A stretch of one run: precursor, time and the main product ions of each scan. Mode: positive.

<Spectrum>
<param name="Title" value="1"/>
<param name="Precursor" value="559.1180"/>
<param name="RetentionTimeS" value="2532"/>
<MZ>357.069</MZ>
<intensity>999</intensity>
</Spectrum>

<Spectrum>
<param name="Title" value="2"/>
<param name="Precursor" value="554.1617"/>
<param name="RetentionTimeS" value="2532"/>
<MZ>223.064 224.066 225.044 267.001 285.010 299.062 301.060 355.070 356.070 357.067</MZ>
<intensity>999 184 190 170 283 374 138 988 358 342</intensity>
</Spectrum>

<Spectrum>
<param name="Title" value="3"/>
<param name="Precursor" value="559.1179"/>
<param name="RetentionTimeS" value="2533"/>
<MZ>225.063 299.062 357.066</MZ>
<intensity>397 506 999</intensity>
</Spectrum>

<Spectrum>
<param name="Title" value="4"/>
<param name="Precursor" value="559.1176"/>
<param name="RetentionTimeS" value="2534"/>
<MZ>223.063 224.065 225.062 283.055 286.014 301.057 353.264 357.070</MZ>
<intensity>816 816 849 799 716 883 666 999</intensity>
</Spectrum>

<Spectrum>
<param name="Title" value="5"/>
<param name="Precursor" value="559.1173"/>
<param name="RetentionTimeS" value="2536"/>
<MZ>149.051 223.061 284.060 351.236 353.280 357.069 359.053 380.175 465.235 543.137</MZ>
<intensity>403 451 387 370 451 999 338 338 547 451</intensity>
</Spectrum>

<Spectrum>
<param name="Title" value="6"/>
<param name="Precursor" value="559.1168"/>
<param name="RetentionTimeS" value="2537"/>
<MZ>147.099 217.124 286.027 299.062 306.916 323.253 357.137 357.194 394.229 434.271</MZ>
<intensity>884 807 807 769 922 961 807 999 845 769</intensity>
</Spectrum>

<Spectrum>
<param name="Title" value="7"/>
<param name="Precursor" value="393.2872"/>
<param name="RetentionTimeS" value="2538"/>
<MZ>95.085 150.032 281.171 319.137 327.150 391.211</MZ>
<intensity>962 999 777 925 703 814</intensity>
</Spectrum>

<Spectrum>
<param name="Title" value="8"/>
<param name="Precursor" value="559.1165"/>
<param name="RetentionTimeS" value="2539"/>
<MZ>158.967 174.941 198.970 268.182 271.238 353.264 357.080 357.152 465.237 466.221</MZ>
<intensity>777 851 999 740 888 777 703 518 481 777</intensity>
</Spectrum>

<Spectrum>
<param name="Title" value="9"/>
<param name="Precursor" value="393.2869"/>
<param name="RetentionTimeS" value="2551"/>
<MZ>109.038 120.984 153.071 281.171 298.278 391.206 391.272</MZ>
<intensity>633 666 833 633 633 999 500</intensity>
</Spectrum>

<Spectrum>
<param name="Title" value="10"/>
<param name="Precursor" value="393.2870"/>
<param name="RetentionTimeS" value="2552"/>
<MZ>165.089 173.133 231.083 264.275 298.275 391.199 391.259</MZ>
<intensity>552 578 552 526 526 999 526</intensity>
</Spectrum>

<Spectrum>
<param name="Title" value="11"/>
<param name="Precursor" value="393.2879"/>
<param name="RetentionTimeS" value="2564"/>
<MZ>184.077 230.113 281.171</MZ>
<intensity>379 459 999</intensity>
</Spectrum>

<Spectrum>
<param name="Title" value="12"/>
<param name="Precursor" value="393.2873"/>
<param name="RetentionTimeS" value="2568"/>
<MZ>155.028 184.073 281.169 391.199 391.344</MZ>
<intensity>769 999 730 845 730</intensity>
</Spectrum>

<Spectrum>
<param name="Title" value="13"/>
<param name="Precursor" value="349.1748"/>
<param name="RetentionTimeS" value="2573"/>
<MZ>149.025 255.251 263.197 289.153</MZ>
<intensity>576 961 999 730</intensity>
</Spectrum>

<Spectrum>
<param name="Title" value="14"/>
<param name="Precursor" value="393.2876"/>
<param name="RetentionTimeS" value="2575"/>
<MZ>184.072 281.168 391.196</MZ>
<intensity>639 839 999</intensity>
</Spectrum>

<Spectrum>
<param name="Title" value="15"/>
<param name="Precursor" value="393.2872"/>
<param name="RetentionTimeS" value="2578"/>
<MZ>96.090 120.991 149.025 158.962 279.152 377.200 379.304 391.191 393.287</MZ>
<intensity>578 500 473 500 552 578 578 342 999</intensity>
</Spectrum>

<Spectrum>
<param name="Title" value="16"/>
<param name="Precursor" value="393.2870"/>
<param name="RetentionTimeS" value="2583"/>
<MZ>121.011 173.128 184.078 375.213 391.190</MZ>
<intensity>825 955 999 912 738</intensity>
</Spectrum>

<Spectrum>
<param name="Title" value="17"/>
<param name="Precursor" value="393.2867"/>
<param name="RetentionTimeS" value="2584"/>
<MZ>184.070 191.107 281.182 296.133 335.129 390.240 391.188</MZ>
<intensity>791 999 832 916 791 916 957</intensity>
</Spectrum>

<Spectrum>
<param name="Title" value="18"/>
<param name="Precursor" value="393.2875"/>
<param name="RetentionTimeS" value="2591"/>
<MZ>133.083 251.049 281.168 325.128 391.200 393.293</MZ>
<intensity>729 486 675 567 999 648</intensity>
</Spectrum>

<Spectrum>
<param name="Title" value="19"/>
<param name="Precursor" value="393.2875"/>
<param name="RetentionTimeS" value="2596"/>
<MZ>91.978 98.102 264.264 269.137 281.171 390.255 391.192</MZ>
<intensity>525 475 500 500 425 425 999</intensity>
</Spectrum>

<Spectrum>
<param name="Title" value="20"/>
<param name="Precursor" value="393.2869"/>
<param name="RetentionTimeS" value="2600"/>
<MZ>149.025 184.069 191.005 221.124 281.176 323.248 391.228 393.285</MZ>
<intensity>473 710 736 815 999 526 447 999</intensity>
</Spectrum>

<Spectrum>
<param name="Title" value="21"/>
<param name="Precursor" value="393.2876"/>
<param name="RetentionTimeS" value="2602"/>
<MZ>126.986 151.078 158.965 184.072 188.971 281.172 391.191</MZ>
<intensity>926 740 703 703 814 999 888</intensity>
</Spectrum>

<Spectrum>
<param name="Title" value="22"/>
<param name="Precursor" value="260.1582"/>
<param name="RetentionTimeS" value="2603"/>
<MZ>117.065 130.067 146.058 147.065 174.056 175.063 176.070 188.072 190.083 202.100</MZ>
<intensity>70 73 106 130 124 999 160 242 58 64</intensity>
</Spectrum>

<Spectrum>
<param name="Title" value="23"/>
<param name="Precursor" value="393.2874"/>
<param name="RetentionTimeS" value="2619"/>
<MZ>112.996 149.020 333.209 391.196</MZ>
<intensity>333 999 301 491</intensity>
</Spectrum>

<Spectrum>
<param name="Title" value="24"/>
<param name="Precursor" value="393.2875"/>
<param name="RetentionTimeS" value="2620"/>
<MZ>149.029 192.029 281.171 300.102</MZ>
<intensity>999 999 950 950</intensity>
</Spectrum>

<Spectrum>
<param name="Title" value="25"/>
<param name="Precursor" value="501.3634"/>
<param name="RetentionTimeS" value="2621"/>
<MZ>90.979 155.020 158.963 159.966 162.020 193.024 205.112 226.951 499.284 499.365</MZ>
<intensity>80 84 999 90 84 77 87 714 80 153</intensity>
</Spectrum>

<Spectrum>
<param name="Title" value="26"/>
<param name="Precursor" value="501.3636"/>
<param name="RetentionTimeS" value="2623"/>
<MZ>90.976 121.014 137.007 138.008 153.008 158.964 159.014 160.967 189.012 226.951</MZ>
<intensity>62 85 60 57 57 999 65 60 54 699</intensity>
</Spectrum>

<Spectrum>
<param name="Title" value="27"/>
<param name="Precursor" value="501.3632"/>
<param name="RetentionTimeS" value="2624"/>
<MZ>90.976 155.021 158.965 159.967 160.967 171.015 175.004 226.951 437.235 499.347</MZ>
<intensity>169 76 999 130 83 76 80 547 140 105</intensity>
</Spectrum>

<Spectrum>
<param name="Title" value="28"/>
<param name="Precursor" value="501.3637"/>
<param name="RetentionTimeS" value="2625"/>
<MZ>153.003 158.965 161.017 175.015 226.951 294.944 353.180 460.355 466.386 498.424</MZ>
<intensity>48 999 48 80 329 56 53 48 48 53</intensity>
</Spectrum>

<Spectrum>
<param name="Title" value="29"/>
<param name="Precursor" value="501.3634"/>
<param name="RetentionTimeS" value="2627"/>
<MZ>99.082 137.007 156.192 156.993 158.887 158.965 226.952 294.939 498.997 499.366</MZ>
<intensity>56 49 49 49 58 999 149 49 56 68</intensity>
</Spectrum>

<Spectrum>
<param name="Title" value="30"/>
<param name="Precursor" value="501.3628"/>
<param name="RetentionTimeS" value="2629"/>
<MZ>158.964 159.968 171.015 175.013 217.118 226.953 391.294 437.234 465.492 499.366</MZ>
<intensity>999 124 73 97 70 702 67 100 67 76</intensity>
</Spectrum>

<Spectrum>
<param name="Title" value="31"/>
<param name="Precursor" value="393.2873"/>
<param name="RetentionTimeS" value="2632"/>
<MZ>115.079 149.021 184.075 191.035 264.272 391.193</MZ>
<intensity>571 999 523 500 476 785</intensity>
</Spectrum>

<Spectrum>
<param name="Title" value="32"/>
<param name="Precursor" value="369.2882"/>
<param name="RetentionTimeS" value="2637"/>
<MZ>107.085 109.022 203.081 282.895 324.336</MZ>
<intensity>869 999 912 912 652</intensity>
</Spectrum>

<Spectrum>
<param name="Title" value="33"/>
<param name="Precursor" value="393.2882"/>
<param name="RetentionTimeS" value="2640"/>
<MZ>263.091 264.263 281.162 336.153 391.187</MZ>
<intensity>821 785 750 821 999</intensity>
</Spectrum>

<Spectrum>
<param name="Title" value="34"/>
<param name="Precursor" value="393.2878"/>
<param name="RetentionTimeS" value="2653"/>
<MZ>158.969 164.077 169.047 243.120 264.273 391.265</MZ>
<intensity>999 832 832 791 583 957</intensity>
</Spectrum>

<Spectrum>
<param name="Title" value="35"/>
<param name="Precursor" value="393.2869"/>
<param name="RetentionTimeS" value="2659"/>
<MZ>264.276 281.172 282.177 331.173 391.190</MZ>
<intensity>666 727 999 727 515</intensity>
</Spectrum>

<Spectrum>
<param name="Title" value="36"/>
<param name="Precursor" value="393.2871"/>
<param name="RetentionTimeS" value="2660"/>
<MZ>123.940 177.065 177.168 190.045 282.178 391.192</MZ>
<intensity>777 962 999 703 740 555</intensity>
</Spectrum>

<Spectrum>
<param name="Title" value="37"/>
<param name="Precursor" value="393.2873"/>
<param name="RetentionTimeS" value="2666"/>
<MZ>149.025 154.000 212.995 391.187</MZ>
<intensity>999 434 478 608</intensity>
</Spectrum>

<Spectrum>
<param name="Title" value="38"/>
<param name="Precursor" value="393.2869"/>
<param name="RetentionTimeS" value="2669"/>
<MZ>109.061 189.010 264.261 341.154 391.186 391.301</MZ>
<intensity>709 613 516 838 999 677</intensity>
</Spectrum>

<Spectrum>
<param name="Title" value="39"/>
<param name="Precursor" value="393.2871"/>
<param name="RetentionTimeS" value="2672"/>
<MZ>111.080 174.129 189.004 228.064 251.116 264.272 391.197</MZ>
<intensity>759 839 759 879 839 679 999</intensity>
</Spectrum>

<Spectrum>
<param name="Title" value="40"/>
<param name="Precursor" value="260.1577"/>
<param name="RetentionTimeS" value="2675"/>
<MZ>118.070 129.065 146.062 147.070 175.062 176.067 177.072 188.072 189.076 200.109</MZ>
<intensity>73 62 117 151 999 112 104 187 88 83</intensity>
</Spectrum>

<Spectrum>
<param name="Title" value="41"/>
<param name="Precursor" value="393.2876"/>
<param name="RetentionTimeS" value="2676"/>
<MZ>149.024 191.063 391.191</MZ>
<intensity>999 440 380</intensity>
</Spectrum>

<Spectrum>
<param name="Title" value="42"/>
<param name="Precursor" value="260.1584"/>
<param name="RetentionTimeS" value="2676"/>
<MZ>130.066 133.053 146.059 147.065 174.054 175.063 176.066 186.057 188.071 189.072</MZ>
<intensity>97 74 117 105 74 999 259 68 242 85</intensity>
</Spectrum>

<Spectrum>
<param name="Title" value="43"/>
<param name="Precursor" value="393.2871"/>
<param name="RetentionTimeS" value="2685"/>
<MZ>149.022 184.072 224.147 282.175 327.233</MZ>
<intensity>913 999 714 399 571</intensity>
</Spectrum>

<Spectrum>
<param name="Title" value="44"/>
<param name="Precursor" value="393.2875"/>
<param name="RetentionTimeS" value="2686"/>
<MZ>146.061 149.027 184.069 188.032 241.078 281.173 299.271 327.222 391.191</MZ>
<intensity>656 624 687 624 624 562 593 999 874</intensity>
</Spectrum>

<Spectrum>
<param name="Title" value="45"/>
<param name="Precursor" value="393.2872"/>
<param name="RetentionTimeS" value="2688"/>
<MZ>251.050 281.167 282.166 325.156 327.221 391.192 393.285</MZ>
<intensity>563 999 487 512 768 384 743</intensity>
</Spectrum>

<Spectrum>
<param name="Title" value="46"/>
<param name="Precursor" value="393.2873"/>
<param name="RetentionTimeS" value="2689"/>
<MZ>149.025 281.179 327.225 328.229 391.166 391.202 393.293</MZ>
<intensity>490 999 725 451 372 490 411</intensity>
</Spectrum>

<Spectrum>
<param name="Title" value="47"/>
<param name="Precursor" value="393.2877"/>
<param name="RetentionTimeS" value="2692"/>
<MZ>125.004 185.077 219.062 264.266 281.172 327.226 358.356 393.291</MZ>
<intensity>863 999 953 953 817 681 863 681</intensity>
</Spectrum>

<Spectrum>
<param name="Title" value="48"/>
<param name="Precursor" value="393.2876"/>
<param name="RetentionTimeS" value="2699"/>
<MZ>154.044 172.122 184.074 266.284 281.174 305.242 327.232 348.149 391.197 393.293</MZ>
<intensity>404 446 999 425 510 574 616 425 404 489</intensity>
</Spectrum>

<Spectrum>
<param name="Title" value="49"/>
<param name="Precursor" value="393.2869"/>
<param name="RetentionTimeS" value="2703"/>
<MZ>121.102 138.014 171.101 222.157 284.177 391.186</MZ>
<intensity>954 863 954 863 908 999</intensity>
</Spectrum>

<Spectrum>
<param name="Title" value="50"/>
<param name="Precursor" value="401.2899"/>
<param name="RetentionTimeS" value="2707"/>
<MZ>143.106 158.965 189.015 311.299 315.354 331.216 340.354 399.116 399.268 399.308</MZ>
<intensity>851 555 703 592 703 777 777 999 703 814</intensity>
</Spectrum>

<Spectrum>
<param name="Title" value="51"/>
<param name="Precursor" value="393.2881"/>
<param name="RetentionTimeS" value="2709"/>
<MZ>149.025 221.059 227.051 391.182</MZ>
<intensity>999 904 951 904</intensity>
</Spectrum>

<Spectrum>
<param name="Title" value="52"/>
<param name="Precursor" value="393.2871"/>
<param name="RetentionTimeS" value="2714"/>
<MZ>149.022 184.075 263.251 281.171 391.233</MZ>
<intensity>999 600 542 685 457</intensity>
</Spectrum>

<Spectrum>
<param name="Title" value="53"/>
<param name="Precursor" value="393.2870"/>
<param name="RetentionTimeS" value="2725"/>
<MZ>179.073 226.942 242.173 291.155 391.191 393.291</MZ>
<intensity>587 676 558 558 529 999</intensity>
</Spectrum>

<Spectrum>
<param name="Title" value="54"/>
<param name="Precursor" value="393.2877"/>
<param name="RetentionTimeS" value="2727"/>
<MZ>149.024 281.183 287.135 377.218 391.195 393.292</MZ>
<intensity>547 339 358 358 321 999</intensity>
</Spectrum>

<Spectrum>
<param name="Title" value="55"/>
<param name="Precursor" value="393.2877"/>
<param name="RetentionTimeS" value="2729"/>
<MZ>184.081 281.173</MZ>
<intensity>999 999</intensity>
</Spectrum>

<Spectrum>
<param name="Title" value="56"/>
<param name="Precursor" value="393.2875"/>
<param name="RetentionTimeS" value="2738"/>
<MZ>95.083 149.026 189.050 197.081 264.278 281.161 391.199 393.285</MZ>
<intensity>437 479 395 416 395 437 437 999</intensity>
</Spectrum>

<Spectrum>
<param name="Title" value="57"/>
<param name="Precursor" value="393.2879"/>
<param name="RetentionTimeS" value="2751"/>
<MZ>281.175</MZ>
<intensity>999</intensity>
</Spectrum>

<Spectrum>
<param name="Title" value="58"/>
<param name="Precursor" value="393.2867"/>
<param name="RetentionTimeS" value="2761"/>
<MZ>149.024 158.962 184.891 215.139 264.273 281.171 282.166 306.188</MZ>
<intensity>583 527 610 666 527 999 583 527</intensity>
</Spectrum>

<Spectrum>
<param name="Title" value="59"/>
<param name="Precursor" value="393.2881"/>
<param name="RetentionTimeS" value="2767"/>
<MZ>149.020 191.024 192.116 223.100 264.272 281.166</MZ>
<intensity>571 999 678 678 714 642</intensity>
</Spectrum>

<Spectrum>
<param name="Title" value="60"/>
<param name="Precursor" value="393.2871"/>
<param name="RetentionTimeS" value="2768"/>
<MZ>149.023 150.091 171.062 226.951 391.190</MZ>
<intensity>999 595 446 404 553</intensity>
</Spectrum>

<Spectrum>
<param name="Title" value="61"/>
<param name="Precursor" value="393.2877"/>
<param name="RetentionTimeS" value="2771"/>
<MZ>150.027 184.073 245.031 281.171 393.291</MZ>
<intensity>350 475 475 999 774</intensity>
</Spectrum>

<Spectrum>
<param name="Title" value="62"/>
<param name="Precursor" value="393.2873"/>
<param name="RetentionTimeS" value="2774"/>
<MZ>95.091 135.008 349.200</MZ>
<intensity>951 904 999</intensity>
</Spectrum>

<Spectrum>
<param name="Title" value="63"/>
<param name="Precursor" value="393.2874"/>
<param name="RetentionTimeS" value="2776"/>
<MZ>149.023 149.070 281.176 350.228</MZ>
<intensity>999 574 349 599</intensity>
</Spectrum>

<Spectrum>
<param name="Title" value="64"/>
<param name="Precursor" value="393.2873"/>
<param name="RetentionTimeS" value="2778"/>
<MZ>184.075 281.168 327.237 391.199</MZ>
<intensity>635 908 999 908</intensity>
</Spectrum>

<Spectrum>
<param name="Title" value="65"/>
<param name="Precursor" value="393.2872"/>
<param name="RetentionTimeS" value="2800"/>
<MZ>149.024 225.115 259.122 391.187</MZ>
<intensity>999 292 338 384</intensity>
</Spectrum>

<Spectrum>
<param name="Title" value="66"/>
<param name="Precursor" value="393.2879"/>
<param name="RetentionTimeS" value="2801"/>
<MZ>120.989 172.119 221.061 281.170 391.191 393.292</MZ>
<intensity>500 434 456 760 500 999</intensity>
</Spectrum>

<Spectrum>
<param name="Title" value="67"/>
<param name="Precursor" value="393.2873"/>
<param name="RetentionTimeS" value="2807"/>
<MZ>149.024 184.080 189.048 264.270 281.173 391.197</MZ>
<intensity>470 558 617 646 441 999</intensity>
</Spectrum>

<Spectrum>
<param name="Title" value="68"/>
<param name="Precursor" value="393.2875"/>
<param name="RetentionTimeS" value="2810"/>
<MZ>113.133 149.025 184.075 250.253 282.178 325.250 391.194</MZ>
<intensity>523 785 999 523 404 523 618</intensity>
</Spectrum>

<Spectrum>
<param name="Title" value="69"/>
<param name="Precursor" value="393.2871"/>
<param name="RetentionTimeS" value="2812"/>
<MZ>142.941 184.075 207.170 227.194 249.103 281.174 391.196</MZ>
<intensity>709 741 806 613 645 613 999</intensity>
</Spectrum>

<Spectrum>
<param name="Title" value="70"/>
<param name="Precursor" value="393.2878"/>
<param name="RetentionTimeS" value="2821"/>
<MZ>125.004 149.023 281.175 347.170 391.174</MZ>
<intensity>527 999 527 555 527</intensity>
</Spectrum>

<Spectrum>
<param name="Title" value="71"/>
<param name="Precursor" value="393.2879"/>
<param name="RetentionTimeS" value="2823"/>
<MZ>226.954 264.262 281.168 283.192 283.259 298.261 391.189</MZ>
<intensity>588 647 999 676 676 558 764</intensity>
</Spectrum>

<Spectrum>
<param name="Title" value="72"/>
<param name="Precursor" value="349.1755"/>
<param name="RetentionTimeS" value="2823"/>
<MZ>120.978 168.174 347.170</MZ>
<intensity>656 542 999</intensity>
</Spectrum>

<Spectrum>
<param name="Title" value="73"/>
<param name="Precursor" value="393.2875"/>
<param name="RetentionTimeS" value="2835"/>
<MZ>97.101 122.058 149.029 184.072 191.029 318.167 351.187</MZ>
<intensity>916 916 999 791 708 791 791</intensity>
</Spectrum>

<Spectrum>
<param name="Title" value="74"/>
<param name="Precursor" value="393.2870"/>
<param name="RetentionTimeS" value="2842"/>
<MZ>121.105 149.024 184.067 275.126 305.152 391.194 393.285</MZ>
<intensity>791 791 791 999 833 707 666</intensity>
</Spectrum>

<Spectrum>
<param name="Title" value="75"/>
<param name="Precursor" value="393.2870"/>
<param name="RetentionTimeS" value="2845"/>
<MZ>149.023 184.072 261.108 281.170 323.142</MZ>
<intensity>583 999 875 666 833</intensity>
</Spectrum>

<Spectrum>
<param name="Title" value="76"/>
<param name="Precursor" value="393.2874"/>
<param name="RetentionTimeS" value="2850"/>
<MZ>121.030 177.170 281.166 391.194 391.285</MZ>
<intensity>526 631 999 500 526</intensity>
</Spectrum>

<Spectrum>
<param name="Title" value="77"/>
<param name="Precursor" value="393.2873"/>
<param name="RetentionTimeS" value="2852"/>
<MZ>123.027 149.033 158.962 184.075 185.077 218.036 257.081 281.170 391.195</MZ>
<intensity>567 675 567 648 513 513 540 486 999</intensity>
</Spectrum>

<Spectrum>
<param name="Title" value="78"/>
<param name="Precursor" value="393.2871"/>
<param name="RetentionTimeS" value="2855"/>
<MZ>184.071 281.173 335.270 391.197</MZ>
<intensity>468 999 404 765</intensity>
</Spectrum>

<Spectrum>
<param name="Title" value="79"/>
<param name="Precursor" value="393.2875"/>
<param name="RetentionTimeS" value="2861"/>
<MZ>391.191</MZ>
<intensity>999</intensity>
</Spectrum>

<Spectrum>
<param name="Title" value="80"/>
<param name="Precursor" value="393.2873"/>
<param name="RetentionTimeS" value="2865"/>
<MZ>281.170 324.179 375.209 391.186</MZ>
<intensity>679 759 999 879</intensity>
</Spectrum>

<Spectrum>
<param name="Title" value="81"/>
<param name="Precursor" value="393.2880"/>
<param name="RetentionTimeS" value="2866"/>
<MZ>184.075 285.194 391.186</MZ>
<intensity>799 999 799</intensity>
</Spectrum>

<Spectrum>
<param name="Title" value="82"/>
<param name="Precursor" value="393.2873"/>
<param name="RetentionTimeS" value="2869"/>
<MZ>167.032 281.175 391.181</MZ>
<intensity>999 908 908</intensity>
</Spectrum>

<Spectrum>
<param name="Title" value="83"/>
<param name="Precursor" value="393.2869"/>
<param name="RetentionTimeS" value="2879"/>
<MZ>149.029 281.166 391.190</MZ>
<intensity>794 454 999</intensity>
</Spectrum>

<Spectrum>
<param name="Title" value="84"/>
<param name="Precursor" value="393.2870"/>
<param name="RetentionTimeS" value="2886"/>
<MZ>149.025 184.070 237.109 281.175 305.152 323.270 391.203</MZ>
<intensity>674 500 600 774 500 525 999</intensity>
</Spectrum>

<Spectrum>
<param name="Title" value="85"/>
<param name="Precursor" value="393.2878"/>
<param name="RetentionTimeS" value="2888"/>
<MZ>149.023 184.075 190.920 281.180 282.180 337.174 391.208 391.328</MZ>
<intensity>999 479 437 562 395 395 416 416</intensity>
</Spectrum>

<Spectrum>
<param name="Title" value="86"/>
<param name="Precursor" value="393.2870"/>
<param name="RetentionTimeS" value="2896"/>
<MZ>149.025 251.047 281.170 352.160 391.192</MZ>
<intensity>604 441 999 441 465</intensity>
</Spectrum>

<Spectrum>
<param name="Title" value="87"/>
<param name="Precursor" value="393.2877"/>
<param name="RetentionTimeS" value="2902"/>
<MZ>149.025 252.226 278.219 281.182 393.293</MZ>
<intensity>999 552 604 604 762</intensity>
</Spectrum>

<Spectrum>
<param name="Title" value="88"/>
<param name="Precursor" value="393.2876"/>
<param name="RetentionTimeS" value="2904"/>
<MZ>149.022 158.967 184.076 391.194</MZ>
<intensity>999 594 513 567</intensity>
</Spectrum>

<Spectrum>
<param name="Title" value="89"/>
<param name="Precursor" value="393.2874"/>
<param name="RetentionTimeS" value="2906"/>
<MZ>149.024 281.161 305.155 331.185 391.190 393.293</MZ>
<intensity>999 682 488 707 999 658</intensity>
</Spectrum>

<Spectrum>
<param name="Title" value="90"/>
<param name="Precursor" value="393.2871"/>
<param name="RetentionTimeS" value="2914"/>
<MZ>121.011 149.024 184.075 325.264 391.151 391.208 391.316</MZ>
<intensity>392 339 607 375 303 999 339</intensity>
</Spectrum>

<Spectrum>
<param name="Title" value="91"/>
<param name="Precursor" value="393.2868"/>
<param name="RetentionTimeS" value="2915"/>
<MZ>91.057 154.007 184.076 264.269 281.173 282.193</MZ>
<intensity>851 962 740 703 999 740</intensity>
</Spectrum>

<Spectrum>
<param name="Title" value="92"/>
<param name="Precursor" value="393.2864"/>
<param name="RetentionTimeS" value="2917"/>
<MZ>123.944 149.025 377.218 391.195</MZ>
<intensity>431 999 509 431</intensity>
</Spectrum>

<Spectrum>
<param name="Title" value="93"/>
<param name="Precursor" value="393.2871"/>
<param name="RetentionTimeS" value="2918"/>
<MZ>149.026 349.233 391.154</MZ>
<intensity>999 511 465</intensity>
</Spectrum>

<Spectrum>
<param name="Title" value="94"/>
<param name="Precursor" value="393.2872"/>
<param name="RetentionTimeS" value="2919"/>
<MZ>142.937 149.026 165.048 167.034 253.140 391.198 391.250</MZ>
<intensity>611 999 638 527 472 361 472</intensity>
</Spectrum>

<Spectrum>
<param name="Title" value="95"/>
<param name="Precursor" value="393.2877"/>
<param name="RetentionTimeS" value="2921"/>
<MZ>149.024 189.015 190.964 281.175 391.187</MZ>
<intensity>999 582 395 374 686</intensity>
</Spectrum>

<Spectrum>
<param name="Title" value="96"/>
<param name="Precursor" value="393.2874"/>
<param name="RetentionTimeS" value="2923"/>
<MZ>149.026 193.125</MZ>
<intensity>999 387</intensity>
</Spectrum>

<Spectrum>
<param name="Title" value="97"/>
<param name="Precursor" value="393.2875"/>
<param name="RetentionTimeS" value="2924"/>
<MZ>149.024 150.029 179.108 281.167 391.185 393.293</MZ>
<intensity>999 313 178 220 161 220</intensity>
</Spectrum>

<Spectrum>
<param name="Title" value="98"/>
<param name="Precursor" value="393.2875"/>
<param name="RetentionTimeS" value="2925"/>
<MZ>121.030 142.941 149.022 167.040 239.159 264.272 281.177 363.189 391.197</MZ>
<intensity>165 173 999 231 173 231 281 157 107</intensity>
</Spectrum>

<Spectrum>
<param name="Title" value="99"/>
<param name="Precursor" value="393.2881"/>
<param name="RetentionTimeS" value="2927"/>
<MZ>106.089 149.023 177.069 237.045 257.237 278.072 391.198</MZ>
<intensity>194 999 125 125 156 125 106</intensity>
</Spectrum>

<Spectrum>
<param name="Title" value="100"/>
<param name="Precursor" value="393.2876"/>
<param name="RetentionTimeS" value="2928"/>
<MZ>121.026 122.031 149.023 150.029 158.962 169.039 181.047 337.224 391.200 393.289</MZ>
<intensity>134 134 999 141 134 128 122 134 102 173</intensity>
</Spectrum>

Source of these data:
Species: Pseudomonas aeruginosa
Acquired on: maXis
Preparation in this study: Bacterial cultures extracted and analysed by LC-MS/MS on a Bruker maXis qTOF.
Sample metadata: genotype: wild type; strain: PAO1
Dataset: Paeruginosa PAO1 - PhzF2 metabolomics
